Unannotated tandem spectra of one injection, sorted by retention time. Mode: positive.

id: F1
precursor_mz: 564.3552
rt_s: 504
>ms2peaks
124.9974;5.37
177.1202;3.73
207.1371;5.91
323.0942;6.17
357.2688;3.82
367.1236;4.17
368.3577;7.73
401.2967;11.77
411.1519;6.75
445.3243;11.55
489.3526;8.75
515.3653;3.51
533.3834;4.75
561.3898;12.48
561.4331;10.97
561.8867;3.51
562.3782;16.16
564.3532;100.00

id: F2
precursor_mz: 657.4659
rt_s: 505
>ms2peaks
338.1103;0.80
653.8989;0.77
654.4696;1.20
655.4639;1.37
657.4675;100.00

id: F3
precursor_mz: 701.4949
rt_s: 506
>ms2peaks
125.0014;2.28
133.0860;2.56
337.1087;2.15
365.1456;4.57
659.2927;2.31
698.4565;3.51
699.4586;2.48
699.5100;2.90
701.4928;100.00

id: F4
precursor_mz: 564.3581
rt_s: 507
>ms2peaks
123.1189;5.18
207.1432;5.07
309.2859;16.28
323.0880;8.52
367.1244;11.21
368.3610;8.57
383.2868;5.82
401.2976;4.96
419.2466;5.07
427.3125;4.85
445.3236;13.43
455.1767;5.07
471.3373;6.41
489.3458;9.48
533.3790;5.77
543.2328;5.07
559.4026;6.15
561.3918;13.48
561.4410;8.62
561.8936;5.87
562.3840;10.94
564.3527;100.00

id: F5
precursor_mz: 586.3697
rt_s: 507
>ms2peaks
120.0412;3.98
133.0882;4.45
269.1332;4.79
309.2838;8.76
323.0932;4.93
367.1197;5.32
401.2939;4.79
411.1454;4.93
445.3206;6.32
455.1731;4.69
471.3426;6.13
489.3408;7.42
490.3548;3.64
533.3703;7.52
534.3817;4.74
558.0239;4.02
559.3961;4.98
577.4054;6.75
583.4023;10.97
583.9039;7.04
584.4056;9.86
586.3675;100.00

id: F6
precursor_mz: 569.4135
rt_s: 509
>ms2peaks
123.1173;2.78
311.2968;3.12
368.3613;11.50
566.3677;1.73
567.3627;2.96
569.4119;100.00

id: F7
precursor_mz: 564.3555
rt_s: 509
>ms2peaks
85.1051;6.51
207.0979;4.88
207.1396;13.26
309.2834;26.76
311.3028;5.38
323.0883;5.88
339.2580;6.32
367.1175;8.13
368.3617;12.32
383.2803;6.76
389.1588;5.32
401.2983;14.32
411.1607;8.07
445.3175;7.82
489.3455;15.14
515.3561;6.82
533.3849;16.14
543.2427;5.25
559.3895;5.57
561.3841;19.14
562.3607;6.00
564.3519;100.00

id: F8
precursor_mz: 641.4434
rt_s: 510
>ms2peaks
325.2045;10.22
326.2027;2.38
337.1112;7.98
638.3705;1.94
638.4362;2.10
639.3971;3.73
639.4492;1.63
641.4442;100.00

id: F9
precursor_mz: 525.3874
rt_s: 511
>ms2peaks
211.0977;4.82
522.6067;13.28
523.3256;4.53
523.3706;22.05
523.4240;5.40
523.6098;10.33
525.3860;100.00

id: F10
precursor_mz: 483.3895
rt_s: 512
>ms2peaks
480.5614;4.49
481.3651;44.87
483.3876;100.00

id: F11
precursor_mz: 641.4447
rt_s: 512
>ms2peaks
117.0918;1.13
169.0302;1.42
325.2047;7.12
326.2145;1.25
337.1114;4.68
389.2525;1.35
638.4393;1.64
638.8956;1.07
639.3924;2.65
641.4445;100.00

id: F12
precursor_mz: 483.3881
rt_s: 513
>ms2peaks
480.5713;5.68
481.3607;39.58
483.3879;100.00

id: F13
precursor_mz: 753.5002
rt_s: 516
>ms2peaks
323.0948;5.89
337.1120;3.70
357.2603;1.91
367.1169;5.84
383.2779;1.84
401.2951;5.75
402.2994;1.86
411.1413;1.79
445.3236;9.23
446.3245;2.02
481.2615;2.42
489.3541;3.63
533.3764;2.40
551.3215;1.93
750.4947;2.35
750.5475;2.07
751.4048;1.86
751.4891;4.03
751.5320;12.50
751.9417;2.64
753.5010;100.00

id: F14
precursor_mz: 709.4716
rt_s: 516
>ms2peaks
279.0722;2.82
323.0927;11.17
339.2625;2.92
365.0638;3.19
365.1440;61.91
366.1469;15.92
401.2951;8.86
402.2981;2.82
445.3223;10.22
446.3142;4.31
463.2524;3.33
706.4145;3.74
706.4759;3.94
707.4252;12.87
707.4969;13.07
707.9280;6.31
709.4769;100.00

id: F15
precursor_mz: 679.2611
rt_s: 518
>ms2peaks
243.1059;1.62
337.1100;46.56
338.1116;8.86
339.1124;2.18
365.0826;2.11
365.1424;100.00
366.1449;25.15
367.1487;4.25
445.3190;2.31
676.4374;1.69
677.3921;1.72
677.4420;4.14

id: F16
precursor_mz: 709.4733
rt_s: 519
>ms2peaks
146.9855;1.82
323.0917;7.46
337.1119;5.84
357.2645;2.45
365.1427;42.36
366.1483;10.35
367.1167;5.17
383.2877;2.17
401.2938;12.51
402.3021;3.79
445.3244;3.90
463.2404;2.22
481.2553;3.28
507.2738;3.19
621.4193;1.89
706.4246;2.77
706.5245;2.77
707.3678;1.99
707.4221;7.76
707.4955;11.01
707.9299;3.53
709.4747;100.00

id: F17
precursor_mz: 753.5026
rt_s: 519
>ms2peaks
89.0599;1.60
323.0898;7.42
337.1101;2.85
339.2585;2.28
357.2692;2.75
367.1133;3.46
383.2823;2.33
401.2926;9.97
445.3209;6.99
463.2488;2.10
489.3463;2.37
490.3644;1.80
507.2771;3.07
751.5284;5.05
751.9460;1.76
753.5010;100.00

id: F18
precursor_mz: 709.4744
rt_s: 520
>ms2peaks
313.2447;2.17
323.0936;13.38
337.0953;3.16
337.1182;3.70
339.2543;2.33
357.2739;3.78
365.1443;52.93
366.1469;9.58
367.1187;3.96
367.1445;3.50
401.2938;12.21
402.2871;2.95
445.3198;9.67
446.3306;3.23
481.2600;2.13
489.3473;2.26
706.4271;2.75
706.5368;2.38
707.4135;10.43
707.5020;9.40
707.9390;2.68
709.4743;100.00

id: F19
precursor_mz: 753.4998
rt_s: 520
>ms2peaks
279.0651;1.80
323.0890;5.68
337.1108;1.99
339.2546;1.68
357.2690;3.88
367.1169;5.70
383.2824;2.38
401.2906;5.73
411.1446;1.74
445.3224;7.12
446.3244;1.70
507.2787;1.53
751.4255;1.78
751.5257;8.01
753.5015;100.00

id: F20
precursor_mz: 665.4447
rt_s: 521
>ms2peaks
136.0592;2.66
279.0649;4.79
323.0921;9.81
325.2028;3.86
337.1157;2.36
339.2571;2.30
357.2635;8.07
365.1428;2.87
401.2948;9.45
437.2355;2.69
662.4298;4.07
662.4987;2.93
663.4011;10.94
663.4701;18.90
663.9030;6.46
665.4487;100.00

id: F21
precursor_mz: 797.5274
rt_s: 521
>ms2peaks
157.1052;1.69
184.0747;7.22
323.0874;4.39
339.2589;1.55
357.2635;1.93
367.1204;3.96
401.2917;3.73
427.3220;1.65
445.3210;6.50
446.3262;1.63
489.3376;2.46
490.3469;2.32
507.2787;1.56
533.3809;1.42
794.4835;1.95
795.5097;2.64
795.5621;2.71
797.5289;100.00

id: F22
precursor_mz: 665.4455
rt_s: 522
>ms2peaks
175.1343;3.24
295.2237;2.23
323.0905;5.50
325.1999;3.41
337.1115;3.38
339.2625;2.52
357.2694;14.90
365.1402;5.84
401.2934;12.73
402.2961;4.37
437.2292;5.50
481.2584;2.72
662.4970;4.57
663.4006;11.22
663.4727;15.54
663.8959;5.27
665.4459;100.00

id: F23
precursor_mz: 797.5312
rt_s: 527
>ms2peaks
184.0748;10.65
279.0606;2.69
323.0896;4.02
337.1103;4.61
357.2654;3.31
367.1185;6.50
401.2946;6.16
445.3173;6.37
467.3246;2.87
489.3509;2.53
551.3013;1.94
793.9881;3.31
794.4949;2.42
794.5764;1.85
795.5549;6.32
797.5275;100.00

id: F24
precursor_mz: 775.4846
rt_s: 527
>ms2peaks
213.0642;2.78
229.2225;3.60
337.1101;5.25
772.4678;5.28
773.4031;9.27
773.5432;4.97
775.4829;100.00

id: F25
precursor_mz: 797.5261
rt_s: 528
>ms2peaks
184.0786;7.90
279.0610;2.59
323.0921;6.82
337.1121;2.35
339.2518;2.01
367.1149;3.31
401.2950;4.94
411.1536;3.36
445.3239;6.69
459.3338;2.01
489.3273;2.09
533.3724;2.06
794.5565;2.48
795.5466;9.81
797.5287;100.00

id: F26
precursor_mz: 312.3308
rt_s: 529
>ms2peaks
88.0800;9.63
105.0353;28.71
149.0612;62.94
312.3318;100.00

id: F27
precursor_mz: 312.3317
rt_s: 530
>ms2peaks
88.0755;6.31
105.0337;21.73
149.0619;60.55
150.0637;7.52
310.3191;4.16
312.3311;100.00

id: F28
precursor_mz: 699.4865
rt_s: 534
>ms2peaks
117.0924;1.99
311.2946;2.92
337.1086;3.81
389.2591;1.94
505.3458;2.17
696.0969;1.82
696.4454;3.88
697.5060;2.52
699.4852;100.00

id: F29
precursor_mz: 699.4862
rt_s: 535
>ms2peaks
233.1801;0.95
337.1115;1.86
447.2913;1.13
697.5046;0.96
699.4858;100.00

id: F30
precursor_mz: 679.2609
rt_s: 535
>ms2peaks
79.0662;1.36
87.0471;3.24
108.0875;3.50
115.0781;2.52
117.0931;6.87
137.1102;2.53
157.1284;1.96
175.1354;4.08
233.1807;1.19
337.1088;43.55
338.1135;10.47
339.1162;2.03
365.1408;100.00
366.1456;22.80
367.1476;3.23
401.2944;1.73
676.4423;1.09
677.4059;2.37

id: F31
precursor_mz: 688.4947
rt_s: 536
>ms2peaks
115.0762;15.64
117.0926;91.94
118.0947;16.99
133.0863;17.79
157.1063;16.85
175.1340;57.56
186.1262;18.73
233.1788;36.12
313.2035;33.30
331.2166;38.95
371.2451;15.50
389.2569;75.20
447.2994;100.00
448.3025;26.82
505.3416;62.42
506.3514;30.20
563.3823;52.03
621.4290;50.27
679.4688;42.33
685.3986;16.04
686.4558;18.60
688.5032;23.99

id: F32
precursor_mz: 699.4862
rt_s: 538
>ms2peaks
117.0958;0.62
175.1339;0.87
255.1580;0.89
311.2991;0.56
337.1085;1.08
389.2533;1.29
447.3051;0.94
505.3481;0.85
506.3494;0.85
679.4822;0.71
696.4363;0.64
699.4849;100.00

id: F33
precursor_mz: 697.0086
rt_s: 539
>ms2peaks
81.0338;53.32
99.0820;71.09
117.0942;78.32
157.1012;63.33
186.1234;57.23
331.2145;45.56
337.1145;67.24
447.2946;91.65
621.4148;66.11
665.6078;75.54
679.4639;47.78
693.4670;100.00
694.4628;52.25
695.4741;65.58

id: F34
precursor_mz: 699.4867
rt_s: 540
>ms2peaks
117.0891;0.72
131.0849;0.75
175.1362;1.14
185.1189;0.72
186.1252;1.25
233.1813;0.69
355.3067;0.84
384.3307;12.68
385.3352;4.08
389.2564;0.73
401.3574;9.24
402.3407;1.04
402.3633;1.41
447.2932;1.04
505.3424;0.88
563.3805;0.93
665.6073;6.02
666.6091;1.52
667.6155;0.71
683.6283;0.69
697.4933;0.88
699.4861;100.00

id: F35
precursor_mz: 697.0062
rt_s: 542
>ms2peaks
337.1136;8.26
338.1013;8.51
355.3040;10.08
367.3038;6.86
384.3299;100.00
385.3377;22.73
401.3570;54.88
447.3009;7.68
563.3826;11.57
665.6072;35.96
693.4633;9.50
695.4703;8.35

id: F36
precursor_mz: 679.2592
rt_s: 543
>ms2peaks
99.0826;1.35
108.0869;2.39
115.0777;2.22
117.0928;3.15
157.1256;1.42
175.1381;1.35
233.1794;1.55
243.1014;1.53
337.0392;1.55
337.1086;53.47
338.1145;9.19
364.3609;2.39
365.1407;100.00
366.1431;22.51
367.1487;3.91
367.2760;1.12
381.3894;12.21
382.3905;2.65
645.6367;14.39
646.6349;2.14
663.6550;1.58
677.4437;3.51

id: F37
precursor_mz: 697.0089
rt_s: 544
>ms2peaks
115.0759;15.52
337.1089;17.27
384.3324;100.00
401.3589;27.15
665.6113;24.08
693.4917;10.11
694.4770;12.57
695.4858;8.93

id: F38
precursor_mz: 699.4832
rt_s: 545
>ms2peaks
131.0909;3.40
337.1081;4.11
355.3038;4.14
384.3325;46.97
385.3357;8.92
401.3587;24.24
402.3586;5.65
665.6055;18.35
666.6154;3.09
697.4698;3.86
697.9626;3.95
699.4822;100.00

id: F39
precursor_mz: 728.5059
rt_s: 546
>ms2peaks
117.0915;1.07
157.1070;1.09
175.1356;1.45
337.1102;1.27
365.1411;1.02
389.2543;1.12
505.3307;1.06
621.4232;1.04
679.4742;1.85
724.9731;4.71
725.4973;10.80
725.6250;1.12
725.8391;13.83
725.9689;1.70
726.1788;4.62
726.5134;2.50
726.8431;0.98
726.9955;1.51
728.5060;100.00

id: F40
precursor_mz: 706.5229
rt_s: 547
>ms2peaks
87.0447;4.03
99.0820;4.82
108.0893;8.59
115.0756;15.36
117.0901;17.63
166.1341;5.13
175.1428;4.69
233.1787;6.10
323.0923;6.18
357.2650;7.81
365.1420;100.00
366.1451;15.48
385.3354;6.18
401.2941;9.47
463.2463;3.99
702.9672;20.87
703.4645;19.35
703.5396;17.24
703.6469;5.57
703.9640;4.87
704.5405;7.41
704.6478;4.61

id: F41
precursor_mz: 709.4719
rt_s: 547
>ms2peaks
87.0456;7.23
108.0870;15.83
115.0770;7.84
117.0921;14.47
137.1062;7.96
157.1253;12.04
175.1364;20.12
233.1772;6.79
309.2302;3.68
323.0923;7.07
337.1098;6.46
357.2661;8.69
365.1427;100.00
366.1447;22.27
367.1422;3.52
367.2754;4.32
389.2621;5.01
401.2942;13.50
707.3430;3.39
707.4099;21.81
707.4986;16.85
709.4710;94.73

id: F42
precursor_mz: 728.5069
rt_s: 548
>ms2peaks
117.0895;1.00
186.1278;0.98
233.1777;0.64
291.2246;0.51
313.2023;0.70
389.2596;1.16
505.3371;0.62
563.3835;0.97
679.4711;0.88
724.9729;1.64
725.4880;4.51
725.8392;5.06
725.9756;0.57
726.1729;3.38
726.5140;2.47
726.8372;0.87
728.5057;100.00

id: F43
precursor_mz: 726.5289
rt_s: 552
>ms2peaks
115.0757;15.09
117.0929;12.96
157.1054;12.51
186.1286;11.84
215.1481;11.51
233.1802;20.12
323.0879;10.84
337.1076;31.18
365.1384;10.50
389.2624;10.95
447.3004;20.45
505.3400;18.77
525.3602;16.54
563.3861;15.98
621.4307;21.57
679.4650;9.50
723.4073;31.62
723.4858;100.00
724.4224;11.29
724.4914;70.17
724.9747;13.96
726.5244;18.32

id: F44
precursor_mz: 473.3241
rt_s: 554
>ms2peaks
249.0677;17.20
251.0523;4.54
305.1335;46.34
306.1399;8.47
361.1980;100.00
362.2005;24.56
363.1842;5.90
417.2591;17.60
418.2736;5.25
473.3248;7.06

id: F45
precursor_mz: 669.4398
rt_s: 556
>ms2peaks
325.2039;4.30
337.1084;4.30
358.2709;6.76
365.1425;5.53
623.4205;3.83
646.4240;4.02
646.9424;5.05
665.4466;4.77
666.4525;20.12
667.4214;12.38
669.4365;100.00

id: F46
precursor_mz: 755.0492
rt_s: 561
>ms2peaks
117.0918;18.16
157.1036;8.85
157.1270;13.45
175.1365;23.11
186.1256;14.94
215.1469;14.26
337.1106;24.60
389.2585;26.20
445.3258;10.35
447.2961;21.03
448.2998;11.61
505.3407;28.52
563.3820;15.98
564.3913;12.52
621.4274;20.69
679.4474;9.54
738.4933;8.97
753.4964;100.00

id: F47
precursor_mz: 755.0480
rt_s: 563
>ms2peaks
101.0658;12.89
117.0911;32.06
157.1065;22.49
175.1322;23.47
215.1600;18.02
231.1613;13.72
233.1795;12.73
323.0944;15.21
337.1104;12.89
389.2594;30.08
445.2840;12.73
447.2961;42.80
505.3392;30.91
563.3817;24.29
621.4246;32.74
679.4641;30.08
737.5103;25.61
751.5060;14.88
753.4985;100.00

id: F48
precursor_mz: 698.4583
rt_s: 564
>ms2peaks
337.1107;8.97
384.3321;7.04
675.4444;6.71
695.2343;5.10
698.4576;100.00

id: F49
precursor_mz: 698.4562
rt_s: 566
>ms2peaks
87.0484;4.06
117.0915;3.91
337.1043;9.45
384.3249;7.42
675.4501;8.08
675.9622;6.51
695.4959;3.91
698.4576;100.00

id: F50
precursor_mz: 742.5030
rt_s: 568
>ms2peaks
87.0457;4.31
115.0762;9.46
117.0915;12.84
157.1055;4.57
175.1315;4.66
185.1166;3.43
233.1811;4.84
313.2112;5.06
337.1082;5.63
387.2458;3.48
389.2561;7.31
445.2841;6.20
447.2999;12.05
467.8217;4.05
503.3237;5.01
505.3418;13.28
563.3843;11.26
621.4247;11.44
677.4585;5.32
679.4630;5.68
737.5171;8.18
742.5027;100.00

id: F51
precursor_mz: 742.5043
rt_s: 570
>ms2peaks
115.0760;7.21
117.0945;8.25
311.1918;3.80
337.1096;4.69
389.2503;5.48
445.2825;7.21
447.2972;6.86
505.3390;4.89
742.5010;100.00

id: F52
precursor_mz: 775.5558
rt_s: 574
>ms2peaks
99.0820;23.56
115.0768;46.63
117.0928;77.29
157.1060;42.53
157.1229;34.20
175.1342;59.62
186.1246;35.62
233.1778;37.70
313.2033;31.08
331.2118;33.76
387.2410;22.00
389.2532;82.03
445.2830;26.88
447.2979;100.00
448.3027;24.77
503.3220;21.69
505.3423;78.52
506.3404;29.66
563.3837;70.65
621.4218;63.53
679.4666;54.15
737.5107;44.90

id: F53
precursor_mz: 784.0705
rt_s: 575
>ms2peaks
99.0818;37.18
115.0754;58.01
117.0926;53.17
157.1234;35.33
166.1286;36.06
175.1347;65.82
186.1261;33.08
244.1718;39.77
273.1886;31.23
313.2058;45.36
337.1113;58.35
387.2436;32.71
389.2531;73.58
391.0027;30.10
447.3012;100.00
505.3375;98.14
506.3360;51.32
563.3831;62.45
564.3868;40.14
621.4266;64.70
679.4673;83.64
737.5076;67.68

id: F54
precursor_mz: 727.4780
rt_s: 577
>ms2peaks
117.0938;9.82
166.1323;5.04
175.1338;6.29
233.1785;5.44
371.2517;5.30
447.2894;4.98
704.9692;5.24
724.4834;8.51
725.5112;22.99
725.8403;30.91
727.4777;100.00

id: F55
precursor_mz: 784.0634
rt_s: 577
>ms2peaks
108.0883;54.98
115.0781;100.00
117.0929;85.69
157.1057;54.54
157.1258;47.19
175.1373;41.99
186.1258;61.91
313.1980;78.37
337.1086;45.46
389.2508;87.89
447.2985;77.05
505.3393;88.72
563.3787;46.31
621.4224;83.11
679.4689;42.85
737.4990;58.01
781.5396;39.40

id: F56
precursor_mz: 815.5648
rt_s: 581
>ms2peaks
117.0928;1.84
157.1001;1.50
175.1368;1.95
186.1251;1.97
215.1483;1.62
337.1018;2.36
389.2525;2.67
447.2893;1.50
467.3166;1.76
505.3397;2.23
563.3755;1.91
621.4244;1.68
815.5678;100.00

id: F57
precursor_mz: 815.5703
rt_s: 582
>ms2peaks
117.0928;1.84
157.1027;1.04
175.1351;1.65
233.1750;1.45
244.1676;1.17
337.1080;1.50
389.2543;1.04
447.2924;1.27
563.3808;1.31
621.4286;1.41
679.4642;1.66
680.4656;1.17
795.5459;1.37
815.5682;100.00

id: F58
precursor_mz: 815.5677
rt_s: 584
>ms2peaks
117.0925;0.81
157.1061;1.25
175.1320;0.60
233.1802;0.51
244.1663;0.51
331.2137;0.62
337.1101;2.19
389.2607;1.29
447.2963;1.53
448.3021;0.55
505.3376;1.28
563.3766;1.09
621.4222;1.23
622.4246;0.64
679.4725;0.94
737.5093;1.01
795.5546;0.95
815.5677;100.00

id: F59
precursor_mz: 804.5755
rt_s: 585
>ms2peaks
99.0808;27.69
115.0779;36.55
117.0922;70.56
157.1042;45.31
157.1212;29.44
175.1330;62.84
186.1250;46.70
313.2033;32.59
331.2123;30.05
389.2554;83.94
447.2982;100.00
448.3019;26.76
503.3224;33.15
505.3398;86.62
506.3424;28.88
563.3801;82.37
564.3839;26.88
621.4238;76.42
622.4261;31.45
679.4656;64.55
737.5082;50.78
795.5526;37.40

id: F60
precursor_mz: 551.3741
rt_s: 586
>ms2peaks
174.0745;11.99
203.0915;6.46
209.0339;5.06
282.2886;5.66
365.1543;5.06
549.3447;5.73
551.3721;100.00

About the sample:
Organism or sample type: Homo sapiens
Mass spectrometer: maXis
Study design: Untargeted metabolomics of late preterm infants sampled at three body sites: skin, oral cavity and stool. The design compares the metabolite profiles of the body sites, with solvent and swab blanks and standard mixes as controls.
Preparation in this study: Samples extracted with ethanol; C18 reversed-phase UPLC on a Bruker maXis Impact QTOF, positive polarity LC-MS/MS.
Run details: clinical group: healthy late preterm infant; method: C18 RP-UPLC maXis Impact positive mode; material: skin swab
Repository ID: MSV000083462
